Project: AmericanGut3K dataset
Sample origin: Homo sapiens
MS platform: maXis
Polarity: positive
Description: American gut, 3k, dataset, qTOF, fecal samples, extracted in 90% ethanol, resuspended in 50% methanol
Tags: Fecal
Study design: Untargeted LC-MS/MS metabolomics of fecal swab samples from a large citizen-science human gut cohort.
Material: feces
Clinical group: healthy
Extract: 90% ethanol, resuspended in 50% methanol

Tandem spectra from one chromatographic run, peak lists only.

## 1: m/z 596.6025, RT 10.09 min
#m/z | abundance
596.6040 | 1000
578.5806 | 594
265.2521 | 424
579.5952 | 424
311.2905 | 294
256.2617 | 262
238.2548 | 188
199.1706 | 171
593.5993 | 171
594.6016 | 171

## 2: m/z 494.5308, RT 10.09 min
#m/z | abundance
87.0440 | 1000
457.3442 | 961
270.2737 | 827
113.0617 | 673
387.6707 | 673
270.3190 | 654
242.2861 | 615
98.9834 | 596
381.7901 | 558
472.8150 | 558

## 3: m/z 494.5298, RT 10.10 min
#m/z | abundance
494.5357 | 1000
98.9848 | 120
242.2489 | 106
318.7960 | 72
492.5529 | 66
354.3009 | 62
435.2105 | 61
171.1424 | 59
489.8039 | 58
435.3427 | 53

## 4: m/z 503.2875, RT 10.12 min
#m/z | abundance
503.2827 | 1000
458.2859 | 106
501.3749 | 73
411.2733 | 69
500.3646 | 64
457.2784 | 58
345.1509 | 53
343.2729 | 50
501.3376 | 44
168.0693 | 42

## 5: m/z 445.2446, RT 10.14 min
#m/z | abundance
445.2419 | 1000
443.3307 | 395
443.2968 | 254
399.2355 | 238
107.9661 | 75
339.1771 | 70
226.1116 | 57
443.4580 | 57
190.0632 | 54
343.2719 | 36

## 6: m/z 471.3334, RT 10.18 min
#m/z | abundance
471.3327 | 1000
123.1169 | 84
468.5108 | 80
410.3700 | 77
83.0863 | 66
411.3993 | 64
425.3247 | 55
413.1955 | 50
155.0274 | 43
405.2357 | 43

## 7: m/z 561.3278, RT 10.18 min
#m/z | abundance
559.3810 | 1000
561.3257 | 915
559.5173 | 191
515.3246 | 130
310.3116 | 80
217.1095 | 72
464.5229 | 72
558.3787 | 72
130.0440 | 57
253.1422 | 50

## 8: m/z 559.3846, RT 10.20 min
#m/z | abundance
559.3804 | 1000
87.0434 | 182
311.2930 | 109
339.2359 | 103
557.4578 | 100
479.3089 | 97
557.5290 | 94
415.2299 | 91
516.3376 | 91
283.2634 | 88

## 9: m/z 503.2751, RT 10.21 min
#m/z | abundance
457.2757 | 1000
501.3416 | 448
98.9872 | 306
495.4682 | 254
101.0628 | 224
311.2974 | 224
357.1826 | 224
460.3676 | 209
90.9759 | 202
501.3881 | 194

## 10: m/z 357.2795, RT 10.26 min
#m/z | abundance
357.2815 | 1000
215.1809 | 144
340.2722 | 124
177.1254 | 119
355.2487 | 111
149.1319 | 109
221.1537 | 106
355.4164 | 94
148.1274 | 92
147.1159 | 87

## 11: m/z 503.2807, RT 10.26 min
#m/z | abundance
503.2814 | 1000
457.2790 | 117
501.3354 | 114
458.2755 | 72
477.0323 | 70
475.2851 | 60
99.1145 | 56
437.2014 | 51
339.1472 | 49
205.1149 | 47

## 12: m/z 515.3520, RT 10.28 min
#m/z | abundance
515.3550 | 1000
513.3586 | 114
494.8641 | 67
411.2849 | 60
475.3061 | 60
513.5277 | 60
447.1513 | 56
472.3024 | 54
288.8755 | 52
402.3104 | 47

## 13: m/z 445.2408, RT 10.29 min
#m/z | abundance
445.2401 | 1000
443.3020 | 234
399.2348 | 85
443.2629 | 53
99.1232 | 52
299.1357 | 44
163.1138 | 41
121.0375 | 35
160.0052 | 33
401.9735 | 32

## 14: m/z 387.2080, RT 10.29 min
#m/z | abundance
385.2537 | 1000
168.0686 | 304
383.3016 | 304
341.1937 | 286
177.1294 | 277
179.1018 | 277
385.0581 | 196
133.0829 | 170
342.2065 | 152

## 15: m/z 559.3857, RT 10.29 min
#m/z | abundance
515.3319 | 1000
133.1093 | 671
195.7754 | 443
556.9377 | 418
87.0421 | 405
123.0880 | 354
261.1725 | 354
185.1318 | 329
311.2982 | 316
124.0831 | 304

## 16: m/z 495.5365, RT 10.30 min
#m/z | abundance
495.5402 | 1000
87.0465 | 322
188.9953 | 256
395.4137 | 206
457.3377 | 183
454.3288 | 178
324.3266 | 144
207.8773 | 128
270.2804 | 128
311.0582 | 128

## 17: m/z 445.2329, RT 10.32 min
#m/z | abundance
445.2364 | 1000
443.3341 | 220
443.2962 | 207
399.2295 | 45
429.1982 | 45
442.0919 | 45
215.1293 | 43
251.0754 | 36
169.0471 | 33
442.4434 | 33

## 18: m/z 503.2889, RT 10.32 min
#m/z | abundance
503.2834 | 1000
457.2798 | 168
458.2853 | 115
501.2971 | 71
453.9829 | 67
501.3406 | 50
399.2327 | 48
255.1515 | 44
319.0905 | 42
501.3755 | 40

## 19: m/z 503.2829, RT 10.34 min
#m/z | abundance
503.2847 | 1000
501.3618 | 85
500.4554 | 73
167.0345 | 49
131.9536 | 48
349.2523 | 37
449.1888 | 37
445.2930 | 34
491.7653 | 34
293.1941 | 33

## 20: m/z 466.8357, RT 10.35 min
#m/z | abundance
465.3168 | 1000
423.3410 | 941
447.2636 | 941
85.1007 | 882
206.0864 | 882
232.9814 | 882
295.0679 | 853
385.1129 | 853
160.9891 | 824
170.1989 | 794

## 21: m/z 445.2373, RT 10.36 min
#m/z | abundance
445.2435 | 1000
443.3273 | 164
399.2359 | 134
400.2405 | 116
390.2121 | 109
443.4955 | 98
443.2838 | 77
371.2273 | 64
442.4407 | 59
245.0231 | 57

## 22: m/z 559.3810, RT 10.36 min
#m/z | abundance
559.3810 | 1000
516.3202 | 160
557.3654 | 132
177.1123 | 104
536.3590 | 91
556.5285 | 86
247.0310 | 84
544.5176 | 78
557.5521 | 71
168.0777 | 66

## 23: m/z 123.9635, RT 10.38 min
#m/z | abundance
123.9643 | 1000
116.9713 | 308

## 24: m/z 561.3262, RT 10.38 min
#m/z | abundance
561.3232 | 1000
559.3855 | 928
559.5144 | 265
310.3138 | 169
124.0889 | 120
515.3253 | 108
282.2790 | 84
320.3036 | 80
558.3672 | 78
558.4147 | 74

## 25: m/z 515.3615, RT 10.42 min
#m/z | abundance
515.3546 | 1000
469.3179 | 76
168.0793 | 55
232.0852 | 55
303.8239 | 55
496.3752 | 53
80.9345 | 45
159.9907 | 43
276.8079 | 43
513.4244 | 41

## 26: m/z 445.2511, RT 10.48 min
#m/z | abundance
443.3300 | 1000
399.2347 | 835
443.2939 | 671
251.0297 | 519
341.0954 | 468
312.2937 | 316
383.1238 | 304
231.2070 | 253
442.8143 | 253
213.1090 | 240

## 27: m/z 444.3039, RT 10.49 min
#m/z | abundance
444.3011 | 1000
399.2375 | 861
311.3027 | 754
383.1382 | 508
396.9662 | 493
107.0873 | 431
353.2682 | 416
283.2791 | 400
329.1550 | 400
253.0072 | 339

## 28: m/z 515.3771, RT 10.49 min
#m/z | abundance
98.9828 | 1000
185.1896 | 700
497.3758 | 520
274.2746 | 500
90.9806 | 440
236.9138 | 440
327.2065 | 400
84.0455 | 380
513.3753 | 360
229.8038 | 320

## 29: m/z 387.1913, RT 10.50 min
#m/z | abundance
385.2581 | 1000
341.1911 | 597
119.0886 | 573
385.2906 | 329
196.9918 | 317
339.3454 | 293
146.9988 | 280
342.0921 | 268
385.4586 | 268
219.1058 | 256

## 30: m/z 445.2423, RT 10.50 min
#m/z | abundance
445.2383 | 1000
443.3375 | 165
283.2661 | 139
443.2949 | 124
400.2426 | 92
353.2314 | 64
267.1569 | 60
144.9750 | 58
397.0236 | 54
231.2124 | 47
